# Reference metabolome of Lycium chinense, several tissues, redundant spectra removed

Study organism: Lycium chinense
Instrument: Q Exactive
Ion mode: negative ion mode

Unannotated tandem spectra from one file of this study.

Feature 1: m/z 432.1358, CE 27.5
peak_mz	height
61.9883	1000

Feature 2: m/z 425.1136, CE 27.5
peak_mz	height
61.9883	1000
306.0913	42
362.1171	27

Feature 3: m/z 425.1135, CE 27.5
peak_mz	height
61.9883	1000
306.0919	36
362.1173	25

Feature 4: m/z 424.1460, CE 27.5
peak_mz	height
61.9883	1000
145.0298	20

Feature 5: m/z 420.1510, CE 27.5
peak_mz	height
59.0138	28
61.9883	1000
143.0462	24
197.1183	55
198.1220	45
241.1084	90
242.1115	112

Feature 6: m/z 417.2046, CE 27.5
peak_mz	height
59.0138	47
78.9590	69
110.9854	47
185.0220	42
249.1859	1000
250.1893	97
417.2045	42

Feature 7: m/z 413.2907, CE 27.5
peak_mz	height
59.0138	1000
71.5352	30
289.1127	20

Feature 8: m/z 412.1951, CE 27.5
peak_mz	height
61.9883	1000
78.9590	27
327.2176	51
412.1949	52

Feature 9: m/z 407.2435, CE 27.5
peak_mz	height
78.9590	1000
85.0295	406
96.9696	60
129.0195	459
152.9958	846
171.0064	531
277.2174	53

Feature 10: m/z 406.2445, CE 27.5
peak_mz	height
59.0139	168
61.9883	1000
74.0388	123
171.1027	160

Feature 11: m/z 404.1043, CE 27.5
peak_mz	height
61.9883	1000

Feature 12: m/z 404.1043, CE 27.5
peak_mz	height
61.9883	1000

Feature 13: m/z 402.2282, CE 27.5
peak_mz	height
59.0137	854
70.6290	709
71.5415	874
71.5457	1000
84.6665	713
110.5052	639
231.5895	739
290.8549	727
313.3147	811

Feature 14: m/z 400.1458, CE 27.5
peak_mz	height
59.0138	24
61.9883	1000
74.0248	20
87.0091	20
128.0355	25
135.0453	22
194.0823	21

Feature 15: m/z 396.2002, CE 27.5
peak_mz	height
61.9883	1000
396.1999	33

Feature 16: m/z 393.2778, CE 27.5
peak_mz	height
58.5477	178
69.5450	1000
73.0787	178
77.8262	191
123.5173	179
202.0458	230

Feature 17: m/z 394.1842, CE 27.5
peak_mz	height
61.9883	1000
394.1844	40

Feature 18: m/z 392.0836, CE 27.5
peak_mz	height
59.0138	36
61.9883	1000
167.0348	49

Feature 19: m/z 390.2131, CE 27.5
peak_mz	height
56.2154	58
61.9883	1000
63.5724	51
69.4736	260
69.4777	139
71.5139	57
101.6136	57
109.5711	61
110.4974	52
116.6493	65
246.7093	66

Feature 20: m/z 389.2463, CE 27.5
peak_mz	height
59.0138	1000
69.0349	256
79.9572	393
80.9651	766
197.1174	634
225.0092	292
234.9508	276
267.7232	289
299.0428	353

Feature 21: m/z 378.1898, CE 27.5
peak_mz	height
61.9883	1000
378.1886	46

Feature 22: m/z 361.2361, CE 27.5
peak_mz	height
59.0138	174
279.2328	1000
280.2365	123
361.2359	170

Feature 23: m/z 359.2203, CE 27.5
peak_mz	height
59.0138	222
277.2171	1000
278.2206	117
359.2202	168

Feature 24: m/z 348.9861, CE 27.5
peak_mz	height
61.9883	1000
206.9744	720
207.9754	60

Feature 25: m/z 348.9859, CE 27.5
peak_mz	height
59.0137	35
61.9883	1000
162.9846	21
206.9744	617
207.9758	51

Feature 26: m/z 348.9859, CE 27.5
peak_mz	height
59.0137	35
61.9883	1000
162.9846	21
206.9744	617
207.9758	51

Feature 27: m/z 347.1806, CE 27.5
peak_mz	height
59.0137	608
61.9881	227
65.0552	171
95.0171	199
95.0502	284
101.0248	226
151.8142	251
218.9445	227
291.1987	299
309.2064	606
311.2218	315
347.1840	1000

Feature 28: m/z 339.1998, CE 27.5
peak_mz	height
79.9576	17
119.0503	20
163.1128	752
164.1161	40
170.0041	22
183.0120	678
184.0158	36
197.0277	21
339.1988	1000

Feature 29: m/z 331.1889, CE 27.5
peak_mz	height
59.0138	279
249.1858	1000
250.1888	109
331.1892	137

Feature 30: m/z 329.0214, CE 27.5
peak_mz	height
59.0138	395
61.9884	33
117.0044	32
143.0202	37
159.0149	615
160.0160	50
168.9992	66
187.0098	1000
188.0061	103
201.0254	140
241.0051	22
287.0114	24
329.0219	25

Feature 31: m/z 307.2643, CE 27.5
peak_mz	height
65.9984	6
70.7996	11
129.0510	5
307.2642	1000

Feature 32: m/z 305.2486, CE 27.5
peak_mz	height
70.9063	5
71.0138	8
305.2484	1000

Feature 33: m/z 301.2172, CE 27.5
peak_mz	height
300.9996	18
301.2171	1000

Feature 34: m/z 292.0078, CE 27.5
peak_mz	height
61.9883	99
85.0295	96
87.0089	20
93.0346	33
127.0401	25
148.9498	32
190.9605	23
191.0561	1000
192.0594	41
213.0000	42
292.0075	21

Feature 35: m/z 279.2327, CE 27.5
peak_mz	height
69.2075	31
279.2328	1000

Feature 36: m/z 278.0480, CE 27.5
peak_mz	height
61.9883	1000
134.0474	22
278.0479	390

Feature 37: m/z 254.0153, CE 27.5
peak_mz	height
59.0137	29
61.9883	1000
63.9629	20
73.0295	49
79.9177	25
117.0196	63
127.1073	22
156.9986	26
167.0374	23
180.0663	52
200.0422	67

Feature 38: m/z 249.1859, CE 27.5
peak_mz	height
59.0138	39
99.0479	7
205.1954	22
231.1731	14
249.1857	1000

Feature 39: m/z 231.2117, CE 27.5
peak_mz	height
59.0137	194
71.0050	99
81.9578	49
231.2115	1000

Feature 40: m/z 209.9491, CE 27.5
peak_mz	height
61.9883	1000
209.9489	273

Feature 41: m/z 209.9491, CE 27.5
peak_mz	height
59.0138	25
61.9883	1000
124.0405	35
209.9490	271

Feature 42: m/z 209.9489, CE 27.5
peak_mz	height
61.9883	1000
209.9489	343

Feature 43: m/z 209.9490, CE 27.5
peak_mz	height
61.9883	1000
209.9489	296

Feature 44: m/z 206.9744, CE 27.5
peak_mz	height
61.9883	1000
206.9745	65

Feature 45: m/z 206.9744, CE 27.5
peak_mz	height
61.9883	1000
206.9744	66

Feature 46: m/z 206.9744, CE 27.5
peak_mz	height
61.9883	1000
206.9742	66

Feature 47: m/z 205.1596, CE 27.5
peak_mz	height
189.1286	19
205.1596	1000

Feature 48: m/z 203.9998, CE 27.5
peak_mz	height
59.0138	32
61.9883	1000

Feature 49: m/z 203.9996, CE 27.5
peak_mz	height
59.0138	59
60.0171	22
61.9883	1000

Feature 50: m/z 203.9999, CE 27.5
peak_mz	height
59.0138	43
61.9883	1000

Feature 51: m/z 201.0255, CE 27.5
peak_mz	height
59.0138	1000
157.0356	62
159.0151	20
201.0256	115

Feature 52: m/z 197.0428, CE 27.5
peak_mz	height
59.0138	36
61.9883	1000
85.0295	21
121.0293	21
123.0091	20
141.0044	23
152.0353	20
154.0511	37
155.0197	29
166.9991	23
171.0151	28
182.0217	71
197.0460	29

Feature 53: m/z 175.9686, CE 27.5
peak_mz	height
59.0137	28
61.9883	1000
72.9931	117
87.0086	20
119.9789	506
120.9796	30
175.9687	30

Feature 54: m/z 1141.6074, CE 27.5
peak_mz	height
96.9697	76
150.9802	26
152.9958	1000
171.0063	33
197.1182	204
249.1859	56
431.2201	339
432.2237	25
709.3806	607
710.3837	77

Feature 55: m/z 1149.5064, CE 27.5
peak_mz	height
152.9959	172
227.0328	24
279.2328	1000
280.2361	57
507.2726	662
508.2757	49
1149.5052	102

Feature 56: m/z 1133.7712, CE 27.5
peak_mz	height
223.2066	40
225.2222	532
226.2256	27
249.1858	58
271.2276	1000
272.2311	47
611.3433	166
629.3538	79

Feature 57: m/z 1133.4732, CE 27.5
peak_mz	height
78.9590	93
152.9957	80
277.2171	310
278.2201	20
452.1500	24
481.1508	66
495.1670	128
496.1710	23
505.2573	221
536.1704	25
540.1721	35
551.1938	369
552.1964	77
572.1550	36
586.1686	28
627.2097	1000
628.2118	192
629.2121	65
1133.4718	101

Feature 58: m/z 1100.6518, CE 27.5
peak_mz	height
78.9589	114
80.9652	59
82.9612	62
152.9962	73
242.0799	35
279.2328	1000
280.2361	705
281.2394	247
282.2416	45
433.2354	30
504.3096	586
505.3130	525
506.3150	400
507.3179	162
578.2704	39
579.2692	108
580.2726	150
581.3235	905
582.3287	58

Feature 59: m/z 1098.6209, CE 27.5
peak_mz	height
117.9624	205
222.2804	174
757.4045	1000
758.4029	259
775.4102	366

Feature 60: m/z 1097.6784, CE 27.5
peak_mz	height
78.9590	60
79.9573	20
80.9652	117
94.9809	30
164.9862	25
225.0074	50
242.0797	25
279.2328	1000
280.2363	55
504.3095	768
505.3129	59
577.2686	181
578.2710	188
578.3485	21
579.2701	22
